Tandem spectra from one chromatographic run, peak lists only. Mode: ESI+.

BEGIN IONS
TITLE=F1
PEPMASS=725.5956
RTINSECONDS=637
117.0907 3
285.8502 3
337.1136 4
445.2733 3
588.5470 3
677.9256 3
685.4369 21
686.4443 12
705.8151 3
706.1558 31
706.4877 35
706.8181 27
707.1534 14
709.4829 4
714.6321 3
721.6396 3
723.1622 6
723.5021 9
723.5732 8
723.8513 5
724.0072 4
725.5909 100
END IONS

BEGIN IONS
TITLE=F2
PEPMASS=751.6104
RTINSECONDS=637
117.0934 5
302.2057 4
335.2137 6
465.3432 7
700.8168 5
706.1502 12
706.4766 7
706.8260 10
725.0298 4
725.1672 5
725.4915 4
728.4769 5
747.5815 7
748.1826 8
748.5059 10
748.5858 6
748.6207 6
748.8318 5
749.5083 26
749.6024 21
749.8438 22
751.6066 100
END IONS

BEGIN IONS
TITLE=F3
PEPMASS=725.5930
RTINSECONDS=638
87.0445 8
229.1441 2
287.1866 3
337.1050 2
441.2967 2
588.5269 6
685.4439 24
686.4318 12
687.4407 5
705.8086 2
706.1507 33
706.3988 3
706.4924 28
706.8200 14
707.1570 13
707.4828 4
722.5135 3
723.1741 11
723.5013 17
723.8381 8
724.0056 3
725.5939 100
END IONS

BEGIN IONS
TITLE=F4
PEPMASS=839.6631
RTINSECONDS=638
87.0443 2
245.2315 2
262.2560 2
309.2734 3
426.9803 2
485.0981 2
564.3848 2
682.6353 3
706.1532 2
706.4901 2
707.4672 2
791.5253 2
815.0701 3
821.5538 3
821.8850 2
830.9001 2
835.7216 4
836.6146 2
836.7067 2
837.6257 6
837.8914 2
839.6600 100
END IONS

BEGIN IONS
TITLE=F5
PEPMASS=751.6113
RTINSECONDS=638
215.1667 4
309.2906 5
465.3348 13
466.3360 6
531.3689 5
706.1660 9
706.4951 7
706.8232 7
707.1702 5
725.1490 9
725.4880 7
725.8300 7
747.5852 9
748.1634 5
748.5143 18
748.5992 18
748.8365 6
749.5020 18
749.6152 21
749.8519 19
750.0187 8
751.6074 100
END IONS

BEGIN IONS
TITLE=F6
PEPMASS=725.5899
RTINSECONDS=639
87.0438 5
337.1017 3
437.7996 2
466.3035 2
588.5315 5
670.4543 2
679.4643 2
685.4416 12
686.4450 8
706.1535 19
706.4871 22
706.8193 15
707.1516 7
707.4821 2
717.5050 2
722.1813 3
723.1627 5
723.5041 8
723.5565 4
723.6096 2
723.8404 3
725.5914 100
END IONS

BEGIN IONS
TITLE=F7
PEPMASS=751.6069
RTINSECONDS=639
267.1790 6
337.1076 6
371.2329 5
465.3249 8
466.3473 4
706.1578 14
706.4906 10
706.8325 5
725.8313 4
747.5864 5
747.8643 4
748.1855 6
748.4926 11
748.6135 4
748.8536 5
749.0342 5
749.1764 4
749.5102 21
749.5956 17
749.8406 23
749.9991 5
751.6070 100
END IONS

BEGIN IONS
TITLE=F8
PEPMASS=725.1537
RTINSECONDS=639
81.0296 7
87.0432 13
145.0876 4
175.1316 3
206.1380 4
229.1447 4
258.1624 4
325.2120 4
589.5424 4
685.4354 23
686.4339 11
706.1484 35
706.4826 31
706.8265 15
707.1501 8
721.6340 4
721.8509 4
722.5037 5
723.1620 15
723.5002 18
723.5719 5
725.1510 100
END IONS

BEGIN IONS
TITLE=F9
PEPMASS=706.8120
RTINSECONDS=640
99.0798 3
117.0895 2
186.1240 3
247.8281 3
267.1758 3
305.8716 4
325.2184 4
365.1356 11
389.2520 3
409.2667 4
438.2893 4
447.2913 4
467.3115 4
496.3305 4
525.3475 3
563.3746 3
621.4185 5
679.4550 2
704.5009 9
704.8311 9
705.1722 4
706.8200 100
END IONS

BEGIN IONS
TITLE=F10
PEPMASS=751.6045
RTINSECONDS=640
87.0441 3
99.0756 3
195.1537 2
309.2764 4
465.3332 7
706.1515 10
706.4907 6
707.1608 3
707.4941 3
725.5224 3
733.5210 2
747.5882 6
748.4907 4
748.6009 3
748.8303 3
749.0339 3
749.5007 15
749.5762 10
749.6072 14
749.8420 6
750.0042 6
751.6047 100
END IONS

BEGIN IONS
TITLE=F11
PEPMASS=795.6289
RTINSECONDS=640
81.0326 2
101.0974 2
117.0893 3
157.1194 3
175.1350 2
186.1221 2
337.1046 3
389.2637 2
447.2956 3
467.3116 3
467.8087 3
496.8282 2
554.3682 3
641.4415 3
747.4784 3
791.6744 2
792.0355 2
792.5493 2
792.6840 3
793.4915 21
793.5991 2
795.6319 100
END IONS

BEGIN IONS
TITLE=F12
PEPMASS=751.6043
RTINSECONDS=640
329.8846 3
474.6677 2
563.3793 2
670.4736 2
706.1484 7
706.4905 4
706.8333 5
712.6446 2
725.4833 6
725.8279 3
747.4904 3
747.5953 3
747.7776 2
748.0187 3
748.4913 4
749.0236 2
749.5002 11
749.5557 9
749.5990 10
749.8362 7
749.9659 3
751.6051 100
END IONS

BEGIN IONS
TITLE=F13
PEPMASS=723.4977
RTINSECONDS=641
81.0305 29
87.0442 37
200.1261 19
215.1448 19
233.1736 27
247.8376 21
283.2637 49
284.2662 26
287.1846 23
409.2679 23
496.3279 21
685.4368 91
686.4341 32
706.1529 49
706.4906 20
719.5870 26
720.1359 19
720.4577 19
720.6370 36
721.5120 28
721.6365 24
723.5019 100
END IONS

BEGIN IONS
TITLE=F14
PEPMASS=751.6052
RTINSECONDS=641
175.1302 2
335.2255 2
337.1048 2
706.1514 6
706.4746 2
706.8076 2
707.1554 3
725.1413 3
725.8189 2
726.1609 3
747.6014 3
748.4941 6
748.5773 2
748.6346 2
748.8267 2
749.0189 2
749.5027 11
749.6027 7
749.7585 3
749.8256 11
749.9758 2
751.6066 100
END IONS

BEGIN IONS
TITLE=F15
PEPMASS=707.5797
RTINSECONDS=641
117.0897 21
175.1343 20
186.1235 24
363.9142 22
365.1334 100
366.1360 32
389.2515 21
438.2861 18
447.2905 28
467.3103 33
496.3246 24
505.3356 21
563.3698 20
621.4163 23
679.4597 26
704.4922 33
704.8317 54
705.1674 53
705.4722 28
705.5071 32
705.8178 26
707.5814 60
END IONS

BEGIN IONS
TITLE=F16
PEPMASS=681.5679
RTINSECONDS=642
337.1043 39
338.1069 9
365.1350 100
366.1381 30
367.1432 5
551.3276 2
678.4136 5
681.5671 31
END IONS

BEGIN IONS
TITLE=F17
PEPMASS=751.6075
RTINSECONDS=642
309.2788 3
435.2689 3
463.3311 2
599.4060 2
706.1347 3
706.4570 2
706.4946 2
706.8218 2
724.8211 3
725.1608 3
725.4828 3
725.8198 4
726.1612 3
726.4980 6
748.1806 4
748.4948 6
749.4176 2
749.5042 6
749.5628 5
749.6407 3
749.8309 9
751.6051 100
END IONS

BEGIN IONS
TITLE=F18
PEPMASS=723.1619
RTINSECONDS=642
87.0432 93
117.0899 35
186.1221 22
200.1246 32
233.1752 34
244.1682 28
283.2659 85
284.2640 40
313.1969 30
439.2848 31
475.2838 25
621.4178 26
685.4346 100
686.4451 36
706.1365 23
706.8264 23
719.4908 36
720.6360 59
721.5062 58
721.5782 40
721.6489 32
723.1696 90
END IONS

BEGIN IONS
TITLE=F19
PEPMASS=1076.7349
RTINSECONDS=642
87.0445 8
203.1279 5
299.0658 3
417.2435 3
739.5164 3
765.2061 3
812.9031 3
872.5815 3
988.6816 3
1023.7043 3
1047.7273 12
1048.2378 5
1048.7285 3
1049.2515 4
1053.2347 8
1068.7604 3
1073.2388 15
1073.7478 20
1074.2513 20
1074.6992 3
1074.7631 17
1076.7329 100
END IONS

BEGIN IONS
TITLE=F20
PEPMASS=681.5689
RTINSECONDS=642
302.7524 2
337.1051 57
338.1100 10
365.1361 100
366.1425 31
367.1288 3
401.2685 2
440.2016 2
678.4100 11
678.6289 2
679.4277 3
679.4626 4
679.5458 4
681.5656 45
END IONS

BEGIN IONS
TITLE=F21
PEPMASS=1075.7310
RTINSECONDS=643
87.0435 11
175.1339 5
185.1181 3
337.1041 3
625.4199 4
706.1115 3
725.7978 3
849.5986 4
914.6241 3
1027.7080 3
1048.2334 6
1048.7040 3
1049.2418 4
1052.7153 3
1053.2195 7
1053.7317 3
1054.2201 4
1063.2524 3
1069.6487 3
1073.2469 14
1073.7499 26
1075.7306 100
END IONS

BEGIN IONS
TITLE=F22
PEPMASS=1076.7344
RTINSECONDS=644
87.0428 8
88.0472 3
200.1234 3
213.1092 3
763.4980 3
765.4991 3
911.6406 3
1047.7219 5
1048.2308 6
1049.2196 3
1052.7190 6
1053.2109 8
1053.7274 6
1054.2340 5
1054.7471 3
1072.8033 3
1073.1554 4
1073.2551 15
1073.7463 19
1074.2632 16
1074.7568 10
1076.7344 100
END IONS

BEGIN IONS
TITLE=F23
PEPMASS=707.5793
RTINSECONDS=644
81.0303 8
117.0903 8
175.1327 14
186.1234 11
325.2184 13
365.1341 100
366.1394 23
380.2476 8
409.2589 8
438.2896 11
447.2955 19
467.3153 15
679.4564 12
699.4821 8
704.4926 20
704.8340 8
704.9750 10
705.1714 18
705.4633 18
705.5703 10
705.8176 10
707.5771 80
END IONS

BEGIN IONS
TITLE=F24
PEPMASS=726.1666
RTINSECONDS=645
87.0431 11
99.0794 5
117.0890 4
186.1235 4
287.1886 6
554.8802 4
621.4240 4
679.4629 4
685.4359 17
686.4507 6
706.1547 6
706.4922 8
706.8221 8
723.1636 7
723.5023 9
723.5603 6
723.8444 22
724.1796 10
724.2463 8
724.5143 9
724.6061 6
726.1686 100
END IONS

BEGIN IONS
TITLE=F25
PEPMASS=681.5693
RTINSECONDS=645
337.1039 54
338.1079 12
365.1364 100
366.0985 3
366.1402 28
367.1411 3
678.4116 5
679.4170 2
679.4645 4
679.5455 3
681.5666 60
END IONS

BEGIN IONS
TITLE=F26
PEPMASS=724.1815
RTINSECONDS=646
81.0299 28
87.0429 34
115.0744 28
117.0913 44
175.1326 47
186.1214 26
215.1465 26
283.2626 54
305.8699 37
371.2459 26
438.2821 45
447.2886 40
467.3049 26
467.8149 27
496.3234 29
679.4616 31
685.4420 100
686.4402 46
706.4783 34
721.5140 28
722.5251 32
724.1838 91
END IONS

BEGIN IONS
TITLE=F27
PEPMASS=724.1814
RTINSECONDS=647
87.0428 79
99.0801 55
117.0920 31
175.1285 31
233.1721 47
247.8297 48
273.1894 45
283.2621 74
284.2657 34
389.2530 65
409.2628 46
438.2837 38
505.3340 31
563.3745 42
621.4122 35
679.4587 42
685.4332 100
686.4420 53
720.6284 39
721.6298 31
722.1917 36
724.1761 97
END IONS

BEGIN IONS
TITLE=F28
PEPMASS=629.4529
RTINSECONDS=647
136.1216 4
147.1175 6
147.9947 4
175.1461 5
210.1809 4
215.1442 6
233.0760 75
233.2008 5
234.0795 8
288.2808 4
313.2172 4
322.1966 4
338.1169 5
365.1344 4
397.3816 6
625.9168 5
626.4308 4
626.5568 4
626.8992 4
627.4983 5
627.5466 6
629.4556 100
END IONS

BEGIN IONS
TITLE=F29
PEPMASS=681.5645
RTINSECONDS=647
133.1000 2
283.2645 2
337.1062 61
338.1060 8
342.6941 2
365.0419 3
365.1351 100
366.1411 22
367.1395 3
663.4619 2
678.4139 4
679.4223 2
679.4666 4
679.5520 4
681.5636 75
END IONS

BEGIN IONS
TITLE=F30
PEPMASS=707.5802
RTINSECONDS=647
175.1301 4
244.1685 5
273.1631 4
365.1367 100
366.1385 21
380.2411 4
409.7753 3
429.2864 4
447.2888 4
467.3105 4
496.3293 5
496.8430 3
506.3365 4
704.4785 7
704.5504 4
704.8048 5
704.8477 4
704.9655 5
705.4414 9
705.5612 3
705.8035 9
707.5798 94
END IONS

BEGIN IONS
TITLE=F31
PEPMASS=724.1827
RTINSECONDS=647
87.0436 52
186.1246 30
247.8294 27
267.1797 35
283.2612 36
305.8746 44
325.2244 41
331.2148 28
351.2218 30
363.9141 34
389.2491 28
409.2641 27
447.2939 42
467.3104 46
496.3303 27
621.4209 51
685.4412 52
686.4460 37
721.5139 41
721.5827 29
722.5713 25
724.1788 100
END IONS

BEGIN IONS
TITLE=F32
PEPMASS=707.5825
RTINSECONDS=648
81.0308 4
87.0443 4
99.0782 4
285.8322 3
337.1085 4
364.2511 5
365.1362 85
366.1387 24
447.2922 6
496.3254 5
496.8339 4
641.9467 4
698.8335 3
699.4934 3
704.4660 9
704.5043 6
704.8354 5
704.9685 5
705.1768 4
705.4643 15
705.7979 20
707.5800 100
END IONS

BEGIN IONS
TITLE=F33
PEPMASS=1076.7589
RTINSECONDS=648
87.0422 5
117.0914 2
175.1331 2
186.1293 2
389.2635 2
565.4141 2
679.4767 5
725.4867 2
785.4514 2
795.5419 4
853.5903 5
911.6478 2
1017.0016 2
1053.2264 6
1070.3558 2
1073.2831 3
1073.7484 8
1074.2573 15
1074.4720 2
1074.7695 10
1075.2526 3
1076.7449 100
END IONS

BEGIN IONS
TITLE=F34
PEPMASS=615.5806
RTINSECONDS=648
87.0478 2
191.9421 2
219.0543 2
270.1617 2
282.2837 3
307.2998 3
337.1029 3
338.1082 3
338.1360 3
365.1354 3
370.2549 3
477.1296 2
513.2881 2
559.5054 3
573.3539 4
611.8975 3
612.4096 9
612.9026 5
613.3474 2
613.4066 2
613.9570 2
615.5837 100
END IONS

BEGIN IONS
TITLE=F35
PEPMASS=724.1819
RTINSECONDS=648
87.0439 39
99.0816 18
117.0916 29
175.1318 29
215.1450 19
267.1823 21
283.2643 35
305.8687 23
363.9200 30
389.2494 18
409.2725 26
438.2852 26
447.2955 41
467.3086 20
505.3367 18
563.3753 18
621.4214 23
679.4523 18
685.4357 37
718.8330 17
721.5626 19
724.1806 100
END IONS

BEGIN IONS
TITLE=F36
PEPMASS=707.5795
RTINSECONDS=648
81.0308 4
101.0965 3
117.0934 3
247.8301 4
267.1819 4
310.2818 3
337.1020 3
365.1354 89
366.1387 16
367.1387 4
438.2943 3
447.2879 5
496.3286 6
554.3670 3
704.4602 4
704.5039 6
704.9824 9
705.4705 11
705.8026 14
705.9587 5
706.0646 4
707.5812 100
END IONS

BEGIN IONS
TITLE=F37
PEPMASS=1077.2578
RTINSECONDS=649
81.0296 2
87.0431 6
175.1269 3
505.3383 4
564.3802 1
621.4086 2
676.9576 2
679.4740 2
680.4509 2
737.5025 2
795.5320 2
969.6677 2
1052.7203 3
1053.2421 2
1073.2593 3
1073.7419 6
1074.2728 9
1074.6443 2
1074.7769 11
1075.2831 6
1075.7262 28
1077.2534 100
END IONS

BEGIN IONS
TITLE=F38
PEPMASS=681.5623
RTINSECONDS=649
284.2674 2
337.1051 45
338.1058 14
365.1353 100
366.1379 24
401.2678 2
663.4598 2
678.4177 7
679.4224 4
681.5690 80
END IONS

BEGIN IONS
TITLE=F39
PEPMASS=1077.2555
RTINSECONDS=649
87.0433 4
115.0766 2
157.1257 2
389.2539 3
679.4695 2
737.4970 2
795.5370 2
853.5787 2
911.6285 2
912.6346 2
1053.2203 2
1053.7344 2
1073.7042 2
1073.7629 2
1074.2588 8
1074.6272 2
1074.7743 8
1074.9662 2
1075.2802 7
1075.3363 2
1075.7302 22
1077.2551 100
END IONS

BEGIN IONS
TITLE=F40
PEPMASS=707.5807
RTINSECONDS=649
81.0320 3
87.0453 2
90.9747 2
117.0893 5
215.1463 4
261.1720 2
337.1051 2
365.1364 61
366.1382 19
447.2920 3
467.3056 2
547.0903 2
671.8997 2
679.4504 4
704.4724 6
704.8218 5
704.9885 4
705.1584 3
705.3997 4
705.4585 11
705.7994 3
707.5818 100
END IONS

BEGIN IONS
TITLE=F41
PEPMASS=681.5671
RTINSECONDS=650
186.1231 2
337.1050 44
338.1105 12
339.1024 3
365.0685 3
365.1364 95
366.0996 2
366.1393 26
367.1411 4
401.2659 7
402.2693 3
495.2631 2
496.3465 2
663.4615 3
678.4105 5
679.4272 3
679.5565 2
681.5642 100
END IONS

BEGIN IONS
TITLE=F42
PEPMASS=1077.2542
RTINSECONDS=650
81.0314 2
87.0440 3
447.2941 2
505.3322 2
505.3688 1
563.3835 2
621.4161 2
795.5404 3
911.6277 2
912.6270 3
969.6671 2
1052.6982 2
1053.2194 3
1053.7473 2
1073.7408 2
1074.2723 12
1074.6790 1
1074.7855 10
1075.2805 8
1075.5948 2
1075.7294 16
1077.2551 100
END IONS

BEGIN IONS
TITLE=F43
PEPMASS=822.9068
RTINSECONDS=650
81.0314 8
87.0434 12
186.1237 7
233.1833 5
409.2713 7
467.3150 8
496.8322 5
563.3905 6
603.3986 5
612.3968 7
725.8425 7
753.8117 4
802.8959 12
819.6420 7
819.9109 7
820.2377 12
820.5719 26
820.6512 5
820.8943 18
821.2606 19
821.4047 5
822.9087 100
END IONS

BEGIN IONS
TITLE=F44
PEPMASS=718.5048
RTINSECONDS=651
87.0417 64
99.0794 74
115.0755 66
117.0919 94
175.1301 49
247.8303 86
283.2628 54
305.8711 52
306.2009 44
380.2453 60
409.2671 92
438.2910 58
447.2974 100
467.3071 47
467.8098 45
496.3300 56
505.3329 47
525.3523 49
563.3847 53
621.4094 65
679.4688 73
715.8125 43
END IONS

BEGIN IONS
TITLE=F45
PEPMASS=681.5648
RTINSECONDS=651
337.1032 52
338.1077 9
365.0380 3
365.1371 100
366.1379 27
368.1412 3
401.2670 5
678.4023 5
679.4431 3
681.5626 81
END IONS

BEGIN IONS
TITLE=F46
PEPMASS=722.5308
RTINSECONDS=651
81.0315 51
87.0453 46
99.0783 41
117.0883 82
175.1293 41
215.1472 39
233.1741 51
267.1768 58
283.2616 67
305.8734 44
325.2189 52
380.2463 57
409.2653 56
409.7684 40
438.2892 100
447.2974 87
467.8123 45
496.3261 65
505.3394 57
621.4184 90
679.4612 76
685.4412 39
END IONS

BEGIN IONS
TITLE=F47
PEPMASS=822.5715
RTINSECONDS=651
99.0801 5
101.0728 5
117.0901 6
215.1367 6
351.2196 5
389.2581 7
409.2653 4
447.2934 5
496.3281 6
563.3771 4
615.5760 9
725.8279 8
795.5498 5
802.8780 6
815.5685 4
819.9089 6
820.0906 4
820.2393 9
820.5802 20
820.9153 17
821.0543 7
822.5692 100
END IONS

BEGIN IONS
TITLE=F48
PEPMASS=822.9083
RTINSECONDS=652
264.1765 7
409.2676 5
438.2903 10
516.3439 5
549.3931 5
563.3820 5
583.9128 7
725.8387 10
737.5136 6
777.5265 5
802.8853 10
803.8783 6
806.5645 10
818.5718 6
819.5822 9
819.9019 8
820.2225 9
820.5755 28
820.9156 22
821.0706 7
821.2620 13
822.9041 100
END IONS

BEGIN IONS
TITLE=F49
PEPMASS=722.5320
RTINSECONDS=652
99.0788 46
101.0974 48
117.0891 64
175.1340 45
186.1268 62
248.1642 54
305.8709 53
363.9150 58
371.2399 65
409.2711 46
409.7704 47
438.2919 70
447.2907 100
467.3098 76
496.3305 96
505.3336 61
525.3542 48
525.8557 47
563.3796 50
621.4166 54
679.4658 77
680.4581 46
END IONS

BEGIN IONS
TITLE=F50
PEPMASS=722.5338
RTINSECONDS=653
87.0440 44
99.0800 62
117.0922 53
157.1035 45
267.1748 63
325.2203 87
363.9165 43
380.2437 56
389.2509 100
409.2700 65
409.7763 52
438.2885 61
438.7889 49
447.2900 79
467.3109 85
496.3308 74
505.3345 58
525.3523 62
563.3736 62
621.4207 56
679.4656 78
718.5073 44
END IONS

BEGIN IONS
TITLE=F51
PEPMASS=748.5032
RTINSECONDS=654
229.1507 5
309.2798 25
310.2872 9
437.2588 5
615.5862 8
725.1593 4
725.5025 80
725.8345 100
726.1684 52
726.2716 4
726.5027 24
726.8392 7
735.5063 6
744.5043 23
744.8395 35
745.1661 22
745.4584 6
745.5091 28
746.1868 4
746.5155 5
746.5851 4
746.6597 13
END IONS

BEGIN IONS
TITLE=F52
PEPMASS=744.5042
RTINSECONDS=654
81.0309 7
87.0440 18
229.1434 13
309.2816 28
310.2823 6
324.8854 7
331.1956 5
337.1071 7
563.3719 5
725.4995 49
725.8365 53
726.1688 34
726.4991 9
735.4935 6
741.1828 6
741.4865 6
741.5450 5
741.6035 7
742.2639 6
742.5184 22
742.8484 22
744.5040 100
END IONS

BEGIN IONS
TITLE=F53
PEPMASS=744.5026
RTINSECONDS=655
87.0435 10
226.9517 6
233.1780 7
257.1588 6
309.2795 17
316.2134 6
327.1994 6
462.9751 7
725.4966 56
725.8392 53
726.1655 46
726.5102 15
726.8380 9
741.5117 9
741.6043 6
742.4939 17
742.5305 18
742.6005 8
742.6404 9
742.7914 7
742.8564 9
744.5041 100
END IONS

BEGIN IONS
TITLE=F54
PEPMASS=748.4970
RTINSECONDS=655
309.2784 22
365.1385 6
447.2961 5
615.5768 5
676.5987 5
692.6127 5
724.8026 6
725.1411 5
725.5004 96
725.5791 5
725.8332 100
726.1667 71
726.5031 26
726.8405 13
744.5043 34
744.5668 5
744.8350 53
745.1683 57
745.5108 22
745.8307 9
746.4302 5
746.6625 8
END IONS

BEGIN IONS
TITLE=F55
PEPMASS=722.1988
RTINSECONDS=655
99.0809 45
117.0909 72
157.1224 43
233.1759 52
267.1806 56
305.8746 70
389.2511 76
409.2679 74
438.2887 64
438.7875 46
447.2953 60
467.3086 79
467.8118 54
496.3318 50
505.3364 47
525.3517 56
563.3807 41
583.3975 46
621.4214 61
679.4658 100
680.4706 44
718.8400 43
END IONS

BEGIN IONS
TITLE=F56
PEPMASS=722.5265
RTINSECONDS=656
81.0304 50
99.0795 45
117.0910 86
157.1218 48
175.1310 56
233.1763 46
267.1771 56
305.8725 64
331.2111 48
363.9135 43
389.2497 86
409.2692 59
438.2874 63
447.2923 76
467.3091 62
496.3279 57
505.3358 77
525.3566 47
554.3702 44
563.3808 72
621.4155 72
679.4595 100
END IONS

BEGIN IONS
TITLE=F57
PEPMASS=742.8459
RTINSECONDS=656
81.0313 41
87.0428 54
157.1278 23
200.1214 23
203.1266 53
229.1408 27
233.1933 22
272.1822 26
276.8434 29
309.2806 63
315.1985 31
316.2057 23
317.2120 29
676.5792 35
725.4882 71
725.8300 60
739.5903 42
740.0406 23
740.1717 27
740.5089 36
740.5981 42
742.8557 100
END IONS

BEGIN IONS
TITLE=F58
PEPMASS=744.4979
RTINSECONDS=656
87.0448 11
157.1064 4
203.1259 4
273.1884 4
293.2027 3
309.2726 4
447.2870 3
677.4366 4
725.4955 29
725.7136 3
725.8344 37
726.1680 21
726.4988 8
726.8284 4
727.1587 3
741.1903 4
741.5369 3
741.5792 5
742.5079 21
742.5760 4
742.8475 19
744.4993 100
END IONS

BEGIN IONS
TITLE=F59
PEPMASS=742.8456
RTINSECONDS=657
87.0439 73
117.0855 17
226.9520 18
233.1687 30
261.1655 16
309.2273 19
324.2366 16
337.1183 21
437.2812 17
719.4769 18
725.5034 84
725.8380 96
726.4985 16
739.4762 16
739.5356 34
739.5880 30
740.5068 24
740.5627 23
740.6147 18
740.8568 34
741.1992 39
742.8463 100
END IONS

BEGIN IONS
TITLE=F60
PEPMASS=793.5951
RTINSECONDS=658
131.0335 9
173.1503 8
365.1296 10
389.2535 10
513.3510 13
725.4940 21
726.1840 8
744.8483 9
745.4846 7
745.8443 9
748.4891 9
789.1939 8
789.8951 7
790.2189 12
790.5528 12
790.6664 11
790.8509 9
791.0067 9
791.0639 11
791.5353 28
792.0307 10
793.5950 100
END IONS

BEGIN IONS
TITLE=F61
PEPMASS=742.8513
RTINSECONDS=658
87.0423 29
99.0795 16
115.0772 16
145.0869 14
175.1310 15
380.7471 15
466.3253 12
588.3907 12
622.4232 13
679.4658 12
725.4344 12
725.5057 100
725.8393 46
726.1702 28
739.6048 36
739.8190 13
740.1713 14
740.4967 14
741.1965 25
END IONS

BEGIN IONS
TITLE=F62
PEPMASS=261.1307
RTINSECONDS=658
90.9771 13
139.0321 3
145.0633 3
176.8449 4
261.1299 100
END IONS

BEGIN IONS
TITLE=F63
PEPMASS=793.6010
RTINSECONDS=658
226.9508 14
238.1632 15
242.2899 16
287.6836 18
351.2198 15
365.1350 14
411.3682 16
503.3112 16
513.3566 18
514.3680 17
725.8284 26
749.4868 15
763.8852 15
769.1875 18
789.6646 16
790.2368 15
790.4456 16
791.5413 53
791.6012 18
791.6766 21
792.0436 20
793.6052 100
END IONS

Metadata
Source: Homo sapiens
MS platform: maXis
Preparation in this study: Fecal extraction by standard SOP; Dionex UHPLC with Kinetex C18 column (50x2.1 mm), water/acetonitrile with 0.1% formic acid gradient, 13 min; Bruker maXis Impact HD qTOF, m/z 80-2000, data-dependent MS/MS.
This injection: material: feces
Title: Danone fermentation study
Keywords: fecal, fermentation, fermented foods
Accession: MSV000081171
